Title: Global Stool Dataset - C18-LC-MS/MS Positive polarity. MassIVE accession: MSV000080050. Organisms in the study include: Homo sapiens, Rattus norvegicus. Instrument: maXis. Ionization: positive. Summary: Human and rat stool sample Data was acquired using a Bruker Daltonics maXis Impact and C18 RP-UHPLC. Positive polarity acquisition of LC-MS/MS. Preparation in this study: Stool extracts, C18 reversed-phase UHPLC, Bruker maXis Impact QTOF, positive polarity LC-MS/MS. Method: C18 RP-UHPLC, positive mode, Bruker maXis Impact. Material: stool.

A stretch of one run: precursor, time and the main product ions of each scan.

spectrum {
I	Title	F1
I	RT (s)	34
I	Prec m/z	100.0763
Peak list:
100.076:999 / 98.066:109 / 53.485:60
}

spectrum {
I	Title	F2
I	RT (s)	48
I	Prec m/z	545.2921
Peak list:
203.102:999 / 201.124:894 / 173.128:675
272.159:673 / 310.127:358 / 204.105:198
343.196:194 / 292.118:179 / 273.161:123
264.120:120 / 171.111:113 / 254.150:105
116.069:95 / 129.103:94 / 141.100:93
185.093:93 / 174.129:92 / 202.128:92
244.097:91 / 274.136:85 / 145.051:81
226.117:75
}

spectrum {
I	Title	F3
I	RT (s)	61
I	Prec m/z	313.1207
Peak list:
136.075:999 / 137.077:241 / 132.080:207
268.200:195 / 119.048:191 / 110.071:184
120.080:178 / 248.126:176 / 215.138:147
276.123:131 / 145.073:129 / 189.072:129
160.074:122 / 294.130:120 / 91.054:117
110.101:109 / 167.088:108 / 159.090:102
165.050:95 / 223.152:94 / 116.069:92
135.093:92
}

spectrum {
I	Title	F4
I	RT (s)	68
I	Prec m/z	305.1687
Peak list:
188.071:999 / 146.059:681 / 144.081:251
146.077:247 / 100.076:211 / 189.073:164
118.065:145 / 147.063:124 / 132.081:114
132.102:81 / 158.115:80 / 259.164:78
205.098:72 / 130.065:69 / 215.136:69
170.057:65 / 120.081:63 / 159.092:56
198.084:50 / 116.068:50 / 206.079:49
143.072:47
}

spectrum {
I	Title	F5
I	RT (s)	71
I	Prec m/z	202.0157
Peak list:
118.065:999 / 146.060:824 / 143.073:492
144.081:381 / 117.058:259 / 132.081:234
115.054:225 / 142.064:215 / 159.092:196
188.071:189 / 170.058:145 / 130.065:142
155.063:81 / 178.998:77 / 116.059:60
131.073:56 / 91.054:54 / 160.079:53
160.987:52 / 184.001:45 / 132.110:44
174.076:42
}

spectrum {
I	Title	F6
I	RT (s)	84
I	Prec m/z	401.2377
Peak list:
187.107:999 / 187.143:531 / 188.110:166
144.080:118 / 110.071:117 / 188.145:106
229.148:105 / 185.162:101 / 156.079:100
143.117:100 / 142.124:99 / 285.098:96
127.082:95 / 142.083:95 / 215.141:95
128.072:94 / 222.115:94 / 231.100:91
296.970:85 / 181.101:82 / 169.100:80
101.072:79
}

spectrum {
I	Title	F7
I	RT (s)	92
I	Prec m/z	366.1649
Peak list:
136.074:999 / 142.049:753 / 120.081:468
207.085:320 / 249.160:248 / 320.200:222
223.105:211 / 265.157:209 / 110.071:208
114.056:204 / 121.083:191 / 143.053:179
154.095:175 / 129.101:167 / 128.072:159
202.057:158 / 156.082:156 / 155.080:153
274.109:153 / 202.083:150 / 219.145:148
119.067:146
}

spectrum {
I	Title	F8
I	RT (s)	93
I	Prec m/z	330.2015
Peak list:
229.154:999 / 187.144:540 / 116.070:380
175.123:377 / 158.063:319 / 120.081:316
136.079:288 / 304.169:273 / 134.098:270
233.150:268 / 171.113:265 / 195.077:247
266.109:247 / 107.134:240 / 109.094:229
264.100:227 / 255.283:222 / 165.062:209
129.102:201 / 231.115:201 / 292.116:201
154.105:199
}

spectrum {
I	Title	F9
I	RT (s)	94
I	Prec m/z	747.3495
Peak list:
244.129:999 / 173.129:245 / 747.348:177
147.075:171 / 486.218:167 / 385.170:155
201.122:146 / 245.132:133 / 468.205:127
458.230:113 / 298.143:106 / 316.147:105
227.100:104 / 148.075:95 / 397.189:87
403.176:81 / 487.228:79 / 499.225:76
270.114:73 / 532.296:72 / 129.102:72
668.108:72
}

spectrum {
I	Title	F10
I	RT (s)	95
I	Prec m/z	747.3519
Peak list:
244.129:999 / 316.155:154 / 245.133:145
173.129:127 / 747.347:121 / 227.102:114
486.213:108 / 143.070:98 / 469.203:92
228.097:89 / 384.100:88 / 199.104:83
203.101:79 / 450.207:74 / 201.121:73
385.171:72 / 596.235:72 / 345.179:67
270.088:66 / 326.168:63 / 476.226:62
265.094:61
}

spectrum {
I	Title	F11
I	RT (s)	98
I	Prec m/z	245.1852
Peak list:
146.060:999 / 156.081:482 / 144.079:386
170.060:300 / 188.070:296 / 118.065:253
168.083:152 / 143.072:147 / 128.060:143
158.092:142 / 115.052:140 / 201.097:134
130.089:124 / 156.113:122 / 129.070:121
142.063:107 / 147.044:107 / 154.067:103
174.090:102 / 132.086:101 / 202.087:97
212.089:97
}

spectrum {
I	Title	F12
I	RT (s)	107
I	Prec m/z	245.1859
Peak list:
156.081:999 / 129.071:449 / 146.059:439
130.065:391 / 132.081:330 / 144.079:289
170.059:234 / 174.090:214 / 143.072:212
132.103:209 / 118.065:207 / 157.085:168
188.071:154 / 168.078:144 / 115.053:142
202.082:131 / 160.075:114 / 155.063:110
176.936:109 / 128.062:104 / 185.070:104
149.098:103
}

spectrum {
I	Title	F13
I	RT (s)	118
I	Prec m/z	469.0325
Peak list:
162.057:999 / 397.046:797 / 379.036:793
188.073:487 / 423.028:402 / 120.082:374
396.033:343 / 353.053:326 / 216.110:308
263.142:304 / 351.042:261 / 238.121:252
398.051:252 / 205.095:250 / 282.027:245
377.020:239 / 162.091:232 / 136.071:230
189.074:228 / 399.063:228 / 173.122:226
233.987:224
}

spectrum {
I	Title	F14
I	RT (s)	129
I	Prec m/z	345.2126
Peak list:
155.117:999 / 201.122:953 / 200.140:751
186.122:674 / 141.101:508 / 187.085:413
169.096:359 / 183.112:357 / 162.051:273
138.089:264 / 120.079:248 / 311.158:238
110.096:237 / 208.005:235 / 200.166:229
98.022:222 / 127.086:213 / 169.076:206
140.070:200 / 209.983:191 / 217.991:187
233.094:183
}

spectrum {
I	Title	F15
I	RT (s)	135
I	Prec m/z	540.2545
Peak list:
313.154:999 / 216.121:847 / 162.054:585
361.175:542 / 173.129:501 / 214.088:442
341.151:430 / 217.124:356 / 198.111:344
343.161:338 / 362.176:335 / 150.097:331
335.163:306 / 136.073:304 / 201.124:304
262.107:303 / 280.118:303 / 268.126:236
235.138:235 / 389.172:233 / 132.099:222
208.061:218
}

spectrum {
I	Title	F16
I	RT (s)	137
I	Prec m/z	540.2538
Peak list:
313.153:999 / 216.122:991 / 361.176:859
341.147:447 / 234.131:346 / 201.126:333
198.111:330 / 456.207:307 / 343.157:292
177.055:289 / 150.089:281 / 229.155:257
357.141:241 / 136.074:240 / 321.158:215
173.127:212 / 332.215:212 / 335.170:203
262.105:198 / 235.141:195 / 379.191:194
200.135:191
}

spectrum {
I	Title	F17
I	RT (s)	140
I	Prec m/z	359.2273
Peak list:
197.127:999 / 196.143:787 / 129.100:272
199.107:259 / 155.117:244 / 129.067:236
341.221:219 / 217.131:218 / 183.112:216
215.140:215 / 152.105:209 / 201.124:207
101.075:192 / 214.156:189 / 155.037:186
132.102:181 / 182.130:181 / 120.078:180
112.040:176 / 152.080:176 / 185.164:173
164.077:172
}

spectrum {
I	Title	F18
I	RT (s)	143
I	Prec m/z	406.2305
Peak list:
245.113:999 / 230.136:834 / 323.196:559
227.104:504 / 371.218:435 / 136.074:394
164.107:389 / 181.097:382 / 120.081:381
141.105:340 / 246.118:315 / 213.119:302
196.132:293 / 209.128:269 / 325.209:260
355.195:249 / 138.053:247 / 185.165:246
210.112:246 / 212.130:237 / 245.185:231
129.102:224
}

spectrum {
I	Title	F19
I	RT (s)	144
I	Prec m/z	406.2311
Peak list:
245.113:999 / 230.139:429 / 129.101:368
164.105:312 / 196.132:296 / 212.124:226
199.105:221 / 323.195:207 / 371.216:171
130.102:157 / 355.198:154 / 383.188:146
194.118:141 / 245.189:140 / 169.131:136
227.101:135 / 209.092:130 / 110.070:123
130.086:123 / 246.119:122 / 200.141:120
337.182:115
}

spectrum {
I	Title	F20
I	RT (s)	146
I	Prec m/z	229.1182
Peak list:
158.096:999 / 143.072:793 / 212.036:666
130.064:598 / 168.080:309 / 115.056:261
144.078:228 / 156.079:224 / 158.028:218
142.065:210 / 213.041:175 / 108.043:170
160.101:169 / 120.079:165 / 154.062:160
159.096:160 / 117.058:157 / 182.062:152
110.069:148 / 118.063:143 / 170.091:128
158.123:127
}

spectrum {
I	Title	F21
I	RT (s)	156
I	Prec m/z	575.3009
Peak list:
244.092:999 / 276.143:527 / 216.098:496
357.176:446 / 231.098:260 / 230.140:232
277.146:188 / 147.077:170 / 229.156:167
213.120:163 / 185.162:159 / 258.132:157
129.101:153 / 203.104:150 / 226.084:146
273.162:144 / 215.133:139 / 230.110:127
340.149:120 / 166.059:112 / 185.101:112
199.072:112
}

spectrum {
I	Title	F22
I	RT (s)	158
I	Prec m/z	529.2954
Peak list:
187.108:999 / 212.103:605 / 155.081:327
200.139:267 / 230.110:207 / 143.117:200
315.201:132 / 228.130:128 / 217.119:111
229.129:108 / 145.098:107 / 188.116:101
297.189:99 / 168.070:98 / 173.092:98
343.197:97 / 215.141:89 / 211.148:85
203.100:84 / 266.088:84 / 127.039:82
375.163:81
}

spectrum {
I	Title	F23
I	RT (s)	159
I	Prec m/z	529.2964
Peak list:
187.107:999 / 212.103:429 / 200.139:310
230.114:259 / 143.116:245 / 155.082:234
143.070:186 / 229.161:172 / 173.091:164
229.120:149 / 169.093:144 / 315.207:140
228.133:132 / 268.086:123 / 265.133:119
295.147:118 / 221.125:111 / 170.097:106
197.126:105 / 202.069:105 / 136.076:104
243.132:103
}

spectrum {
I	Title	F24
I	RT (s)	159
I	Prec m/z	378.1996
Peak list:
215.138:999 / 136.076:768 / 201.121:687
200.139:584 / 223.147:330 / 141.101:329
259.165:307 / 155.118:294 / 183.111:278
120.082:274 / 150.058:259 / 114.092:255
129.103:247 / 260.144:232 / 216.129:200
197.128:194 / 300.175:189 / 180.067:187
146.081:174 / 241.130:174 / 133.030:173
182.119:171
}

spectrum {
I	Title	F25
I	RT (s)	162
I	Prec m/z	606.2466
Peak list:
138.055:999 / 201.121:831 / 186.079:619
204.086:518 / 126.055:477 / 310.128:354
264.119:347 / 168.066:298 / 215.140:291
129.103:262 / 292.117:250 / 344.122:247
251.105:238 / 340.151:233 / 229.118:230
136.075:228 / 144.065:223 / 169.066:223
159.094:214 / 505.185:211 / 374.141:204
258.107:203
}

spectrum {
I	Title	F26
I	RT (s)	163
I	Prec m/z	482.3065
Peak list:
482.307:999 / 251.149:674 / 215.137:550
239.148:482 / 116.072:446 / 127.085:437
209.129:432 / 249.088:424 / 268.176:376
150.063:373 / 120.054:364 / 188.071:344
149.091:342 / 165.105:340 / 350.218:322
187.108:318 / 169.132:313 / 120.083:296
199.147:296 / 203.096:293 / 304.137:293
130.085:289
}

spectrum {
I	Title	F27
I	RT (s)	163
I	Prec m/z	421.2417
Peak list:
129.101:999 / 155.081:698 / 203.105:580
331.198:327 / 136.076:287 / 120.082:269
130.102:267 / 143.119:243 / 171.112:231
156.075:229 / 346.151:229 / 175.121:226
188.070:203 / 138.053:188 / 339.198:186
110.070:185 / 262.156:163 / 204.100:158
113.076:155 / 165.104:150 / 175.071:150
157.063:148
}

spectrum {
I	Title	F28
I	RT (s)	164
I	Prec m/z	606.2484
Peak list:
201.122:999 / 310.129:620 / 340.148:277
292.117:267 / 120.078:259 / 129.103:253
361.155:231 / 138.055:226 / 288.118:226
311.129:225 / 397.172:216 / 204.085:206
167.080:205 / 263.139:205 / 202.127:199
132.102:189 / 344.129:186 / 357.178:184
354.137:179 / 294.142:176 / 213.122:174
171.110:173
}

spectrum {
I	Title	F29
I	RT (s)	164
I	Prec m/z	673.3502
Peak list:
287.099:999 / 386.169:417 / 485.232:347
358.170:305 / 440.211:230 / 173.053:179
186.125:177 / 288.100:177 / 341.146:169
244.132:167 / 457.279:159 / 312.188:148
468.205:145 / 296.158:140 / 199.144:137
172.075:136 / 463.199:133 / 341.183:132
201.092:130 / 201.123:126 / 185.076:122
214.119:120
}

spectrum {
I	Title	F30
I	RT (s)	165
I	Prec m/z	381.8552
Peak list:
156.076:999 / 110.072:930 / 120.081:350
136.075:325 / 287.147:261 / 244.164:235
199.107:184 / 227.103:179 / 341.217:174
127.049:172 / 172.072:148 / 255.144:147
115.088:132 / 173.128:123 / 338.181:123
237.134:122 / 130.050:118 / 112.086:116
221.128:114 / 157.078:107 / 259.109:96
111.075:96
}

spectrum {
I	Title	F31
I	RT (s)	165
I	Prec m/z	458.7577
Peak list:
248.162:999 / 168.076:927 / 136.075:875
455.222:836 / 129.101:689 / 169.132:679
201.123:667 / 143.118:612 / 444.281:595
110.072:580 / 350.184:575 / 215.139:568
298.174:558 / 185.093:543 / 185.166:543
199.184:540 / 263.144:538 / 197.129:516
254.151:491 / 141.063:486 / 449.742:481
130.086:469
}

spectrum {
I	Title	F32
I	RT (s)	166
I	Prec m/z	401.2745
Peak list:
171.148:999 / 199.145:445 / 203.138:426
213.161:185 / 129.102:161 / 185.164:151
188.072:141 / 187.110:139 / 172.152:126
130.085:116 / 156.076:103 / 136.076:96
205.102:96 / 146.062:95 / 155.080:95
187.089:93 / 215.140:91 / 132.084:86
399.157:86 / 168.069:86 / 131.118:85
223.102:82
}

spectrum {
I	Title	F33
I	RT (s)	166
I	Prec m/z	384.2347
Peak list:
110.071:999 / 156.077:631 / 244.165:388
120.081:227 / 136.075:199 / 173.128:177
199.108:173 / 341.220:168 / 287.149:149
221.130:141 / 201.087:130 / 157.081:114
237.133:113 / 130.050:111 / 227.102:110
127.049:100 / 129.103:98 / 172.071:95
111.073:94 / 121.084:94 / 147.113:92
209.082:91
}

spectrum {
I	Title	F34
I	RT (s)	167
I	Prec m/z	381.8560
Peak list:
110.071:999 / 156.077:727 / 136.075:432
244.166:303 / 120.081:248 / 173.129:237
287.150:199 / 341.219:195 / 129.102:183
147.113:134 / 199.108:128 / 130.085:123
209.139:121 / 127.049:120 / 221.127:117
115.088:112 / 172.074:110 / 173.091:108
304.176:98 / 157.131:95 / 164.107:93
171.075:91
}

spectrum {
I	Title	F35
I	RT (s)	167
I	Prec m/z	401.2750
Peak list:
171.149:999 / 199.144:475 / 203.138:416
185.163:354 / 129.103:127 / 213.162:102
231.174:99 / 399.196:94 / 132.101:89
159.089:87 / 126.054:84 / 136.075:82
185.127:79 / 187.107:72 / 110.072:71
181.061:69 / 172.153:68 / 130.061:65
188.071:64 / 120.075:60 / 153.064:60
154.103:58
}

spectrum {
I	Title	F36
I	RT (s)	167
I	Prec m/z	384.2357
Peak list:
244.165:999 / 341.216:689 / 156.077:599
110.072:534 / 173.129:472 / 173.091:368
157.133:324 / 136.074:311 / 129.102:270
201.085:242 / 245.164:234 / 221.127:220
130.087:219 / 195.112:217 / 342.217:206
185.126:189 / 217.120:180 / 254.157:177
199.108:172 / 120.082:166 / 182.079:158
239.116:153
}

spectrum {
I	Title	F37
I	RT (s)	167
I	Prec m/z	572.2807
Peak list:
156.077:999 / 110.070:624 / 201.122:457
145.062:355 / 244.089:322 / 276.145:322
217.117:302 / 177.052:295 / 136.076:275
299.118:272 / 229.153:256 / 169.097:241
185.165:232 / 152.070:229 / 553.222:227
187.109:225 / 167.075:220 / 226.125:218
184.122:216 / 126.054:209 / 273.116:209
223.058:207
}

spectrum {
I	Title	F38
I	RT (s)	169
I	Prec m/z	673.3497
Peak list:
287.097:999 / 386.167:336 / 358.171:316
468.208:182 / 485.236:151 / 325.186:133
470.209:133 / 169.096:130 / 381.172:128
567.294:128 / 244.122:127 / 387.170:125
286.142:122 / 335.163:120 / 145.057:119
359.178:118 / 263.147:116 / 213.084:112
440.208:112 / 673.349:112 / 287.132:111
141.101:107
}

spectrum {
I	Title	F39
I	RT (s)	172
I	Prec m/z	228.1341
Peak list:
183.092:999 / 184.096:218 / 142.069:129
158.096:128 / 141.022:110 / 146.057:99
115.054:77 / 154.065:72 / 159.033:70
195.052:70 / 143.075:69 / 169.078:62
172.079:62 / 130.064:55 / 182.080:55
132.082:54 / 185.067:52 / 114.046:48
144.102:45 / 150.073:45 / 160.072:45
140.104:44
}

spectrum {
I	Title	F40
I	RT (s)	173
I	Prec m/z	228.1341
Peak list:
183.090:999 / 115.055:122 / 184.093:118
142.064:109 / 158.099:94 / 143.071:92
182.085:90 / 168.069:79 / 188.065:74
63.903:72 / 156.083:70 / 133.101:69
160.124:65 / 147.121:59 / 179.023:56
171.024:55 / 171.151:55 / 141.025:54
215.024:54 / 173.093:53 / 225.039:53
150.948:51
}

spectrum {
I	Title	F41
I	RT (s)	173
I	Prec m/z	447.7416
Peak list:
215.139:999 / 120.080:568 / 129.103:524
191.105:426 / 272.135:420 / 187.146:404
188.070:390 / 159.111:382 / 275.135:368
173.089:339 / 195.065:306 / 205.100:278
263.140:254 / 147.113:253 / 110.071:240
255.102:233 / 129.066:231 / 112.086:230
187.105:226 / 279.135:226 / 288.179:226
217.087:225
}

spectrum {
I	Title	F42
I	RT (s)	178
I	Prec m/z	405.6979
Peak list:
214.047:999 / 120.080:298 / 175.119:295
136.076:237 / 272.172:229 / 215.051:159
146.060:125 / 323.198:123 / 230.140:119
255.144:107 / 272.104:88 / 164.108:84
210.109:83 / 171.111:73 / 158.090:73
129.103:72 / 201.125:65 / 132.099:63
173.127:61 / 196.134:58 / 189.102:58
214.146:58
}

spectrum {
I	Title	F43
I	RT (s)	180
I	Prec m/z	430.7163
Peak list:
129.101:999 / 159.092:684 / 187.145:651
229.152:548 / 269.139:514 / 201.123:492
238.121:413 / 219.130:401 / 120.081:369
270.123:369 / 173.125:350 / 297.131:343
197.127:315 / 298.152:313 / 171.111:310
183.148:303 / 146.058:280 / 215.137:278
283.138:278 / 132.081:276 / 136.076:273
147.109:273
}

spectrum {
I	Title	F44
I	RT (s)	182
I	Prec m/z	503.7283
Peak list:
201.123:999 / 203.102:639 / 215.139:216
185.091:199 / 357.176:174 / 202.124:162
229.119:135 / 167.082:131 / 230.115:122
101.071:117 / 156.102:109 / 157.097:109
141.101:105 / 343.143:103 / 260.104:87
198.086:82 / 183.112:81 / 204.105:80
290.135:79 / 232.111:79 / 344.129:77
104.053:69
}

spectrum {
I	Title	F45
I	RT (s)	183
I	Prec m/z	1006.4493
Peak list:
357.175:999 / 804.352:942 / 589.264:490
488.216:486 / 805.356:453 / 1006.447:447
203.100:445 / 571.254:431 / 448.183:371
358.176:317 / 519.236:291 / 418.192:273
229.119:260 / 489.215:255 / 717.319:240
317.144:230 / 806.358:203 / 201.122:203
290.134:202 / 572.253:199 / 699.309:193
787.345:192
}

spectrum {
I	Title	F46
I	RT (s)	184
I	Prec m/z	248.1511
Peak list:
225.091:999 / 155.118:639 / 210.067:259
182.071:212 / 112.111:192 / 226.093:184
107.049:125 / 113.071:123 / 131.049:120
211.070:115 / 207.080:95 / 197.095:79
103.054:76 / 156.120:73 / 119.049:68
154.076:64 / 104.061:62 / 179.085:61
120.056:57 / 132.053:56 / 178.077:55
197.127:54
}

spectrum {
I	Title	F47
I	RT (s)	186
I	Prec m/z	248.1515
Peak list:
225.091:999 / 155.118:522 / 210.066:212
112.112:192 / 226.094:161 / 182.071:127
131.049:107 / 178.077:97 / 120.056:96
207.080:96 / 156.119:88 / 113.071:82
107.050:77 / 179.084:73 / 103.054:71
197.095:68 / 104.062:60 / 154.076:59
211.074:58 / 197.057:58 / 229.203:52
110.097:51
}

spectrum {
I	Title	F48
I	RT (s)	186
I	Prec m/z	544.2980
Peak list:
203.081:999 / 501.264:937 / 186.105:689
316.166:480 / 502.268:407 / 129.101:390
159.091:340 / 228.134:239 / 213.121:211
317.170:200 / 157.077:199 / 155.082:194
173.092:190 / 339.198:187 / 136.077:166
169.096:157 / 312.083:157 / 189.086:154
215.140:151 / 268.087:150 / 329.108:147
162.091:145
}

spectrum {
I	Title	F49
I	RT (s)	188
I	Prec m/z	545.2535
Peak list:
501.263:999 / 203.081:793 / 186.105:430
187.107:358 / 502.264:296 / 316.163:245
228.132:237 / 129.102:217 / 215.139:209
185.090:201 / 229.116:199 / 157.077:186
317.175:172 / 201.127:171 / 145.078:166
329.109:161 / 208.097:157 / 269.142:153
283.101:149 / 442.186:146 / 156.075:145
173.127:142
}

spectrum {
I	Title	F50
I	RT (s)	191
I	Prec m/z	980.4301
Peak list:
980.429:999 / 507.205:559 / 159.091:349
794.331:314 / 474.233:290 / 288.154:279
456.224:263 / 693.280:246 / 777.338:239
654.287:231 / 260.138:197 / 672.296:195
508.207:194 / 690.310:186 / 291.130:173
420.172:163 / 561.268:150 / 361.135:125
204.094:124 / 217.079:123 / 694.280:117
834.360:112
}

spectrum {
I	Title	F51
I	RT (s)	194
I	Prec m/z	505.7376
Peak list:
136.075:999 / 472.246:866 / 120.079:761
212.067:701 / 229.093:558 / 195.039:544
129.103:495 / 173.126:475 / 221.079:461
229.150:461 / 230.138:447 / 234.119:439
159.091:417 / 159.112:377 / 455.221:354
184.069:350 / 110.069:346 / 143.069:338
271.119:336 / 307.128:336 / 304.162:334
166.085:332
}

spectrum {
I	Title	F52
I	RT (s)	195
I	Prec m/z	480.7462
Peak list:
215.140:999 / 129.103:275 / 159.092:253
187.087:251 / 230.128:215 / 132.081:154
171.113:134 / 216.141:115 / 315.171:115
258.125:109 / 99.056:101 / 343.126:100
153.102:100 / 169.077:94 / 170.062:93
130.064:91 / 182.128:89 / 185.102:83
471.223:75 / 453.210:73 / 136.075:69
298.153:66
}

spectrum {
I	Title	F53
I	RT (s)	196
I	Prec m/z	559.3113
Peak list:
215.140:999 / 143.118:223 / 240.134:195
229.156:157 / 157.061:108 / 216.144:103
187.108:102 / 171.113:97 / 302.171:82
223.109:79 / 300.157:79 / 120.082:73
183.113:73 / 187.143:73 / 200.141:72
116.071:72 / 309.156:68 / 159.096:67
110.074:67 / 185.127:64 / 173.093:59
182.128:58
}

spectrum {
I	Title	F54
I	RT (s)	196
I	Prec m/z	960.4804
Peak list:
960.478:999 / 489.231:200 / 746.348:197
457.261:195 / 572.278:161 / 701.308:158
402.201:128 / 728.339:126 / 143.070:122
215.138:122 / 747.347:117 / 703.357:115
258.125:113 / 185.084:110 / 129.103:108
230.130:105 / 748.337:101 / 187.109:99
361.135:98 / 471.221:93 / 542.259:92
222.104:90
}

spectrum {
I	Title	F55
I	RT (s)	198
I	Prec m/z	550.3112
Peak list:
185.165:999 / 255.146:426 / 343.208:288
187.143:250 / 132.078:244 / 201.123:239
187.107:228 / 213.158:217 / 215.135:205
216.099:205 / 143.117:187 / 309.137:185
331.129:183 / 456.292:182 / 120.081:176
173.095:171 / 244.132:165 / 294.183:165
166.087:161 / 272.171:155 / 217.081:151
410.181:151
}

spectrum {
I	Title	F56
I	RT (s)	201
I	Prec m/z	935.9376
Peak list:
204.085:999 / 159.111:710 / 347.204:675
187.108:659 / 159.093:490 / 126.053:422
862.911:384 / 288.134:366 / 288.156:348
260.138:345 / 246.159:332 / 245.136:322
138.057:276 / 690.302:270 / 244.126:258
270.143:240 / 456.224:240 / 441.201:228
217.078:220 / 348.208:219 / 327.177:215
175.121:207
}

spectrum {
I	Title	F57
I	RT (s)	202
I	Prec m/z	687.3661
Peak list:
215.139:999 / 186.086:412 / 299.170:403
687.368:344 / 473.233:293 / 455.223:260
282.144:233 / 168.078:211 / 428.214:205
669.356:198 / 437.214:177 / 302.171:173
438.200:145 / 185.093:125 / 420.189:110
368.193:105 / 670.356:104 / 281.160:102
386.203:100 / 157.097:98 / 254.150:95
351.165:94
}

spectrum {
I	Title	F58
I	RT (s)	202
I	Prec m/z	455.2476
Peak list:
159.076:999 / 136.075:854 / 110.071:844
229.154:704 / 206.117:648 / 120.080:589
129.103:480 / 133.088:470 / 183.111:449
141.066:401 / 187.070:393 / 157.131:330
178.133:298 / 205.133:289 / 137.061:281
229.118:279 / 222.114:267 / 113.069:260
227.104:257 / 156.076:248 / 225.098:248
173.132:246
}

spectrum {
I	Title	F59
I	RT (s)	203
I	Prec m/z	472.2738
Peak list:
229.153:999 / 455.244:739 / 133.084:697
129.103:619 / 111.043:583 / 187.108:500
221.085:490 / 120.081:488 / 247.081:488
243.127:483 / 202.081:473 / 240.131:471
247.103:466 / 155.070:464 / 157.130:454
223.123:440 / 125.061:428 / 215.141:428
227.173:428 / 165.056:414 / 136.075:409
156.102:409
}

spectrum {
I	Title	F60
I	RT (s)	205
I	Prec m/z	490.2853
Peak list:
187.144:999 / 189.123:224 / 276.155:200
188.147:160 / 145.061:157 / 215.139:128
120.080:107 / 143.119:98 / 142.122:89
132.101:78 / 279.132:77 / 136.075:71
197.129:71 / 258.141:71 / 147.076:65
201.122:65 / 171.110:65 / 180.102:64
226.083:61 / 130.087:59 / 169.132:59
159.091:58
}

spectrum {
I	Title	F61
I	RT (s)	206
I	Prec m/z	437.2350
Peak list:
437.235:999 / 120.080:256 / 129.102:164
136.078:144 / 263.147:142 / 110.071:139
141.066:135 / 116.069:122 / 235.152:115
168.065:111 / 274.114:109 / 130.086:106
157.132:104 / 157.095:104 / 179.116:100
220.106:96 / 186.122:95 / 299.135:95
233.126:94 / 301.129:91 / 278.112:91
231.110:89
}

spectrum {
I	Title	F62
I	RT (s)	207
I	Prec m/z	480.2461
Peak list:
229.154:999 / 136.075:812 / 120.080:759
173.127:596 / 249.086:566 / 279.135:544
215.137:497 / 198.089:360 / 187.107:341
159.111:320 / 129.103:294 / 204.115:291
217.098:284 / 177.101:272 / 183.151:272
199.104:258 / 159.090:249 / 153.070:244
340.153:242 / 230.157:241 / 182.083:239
205.094:230
}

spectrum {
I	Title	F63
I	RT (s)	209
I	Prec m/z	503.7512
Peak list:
120.081:999 / 223.141:775 / 260.143:727
230.139:632 / 172.072:585 / 187.145:565
145.058:550 / 279.170:541 / 199.106:509
251.139:499 / 274.122:496 / 201.123:462
129.103:451 / 228.131:431 / 420.251:419
203.100:397 / 129.066:390 / 375.162:390
372.187:388 / 257.127:378 / 136.076:375
141.104:373
}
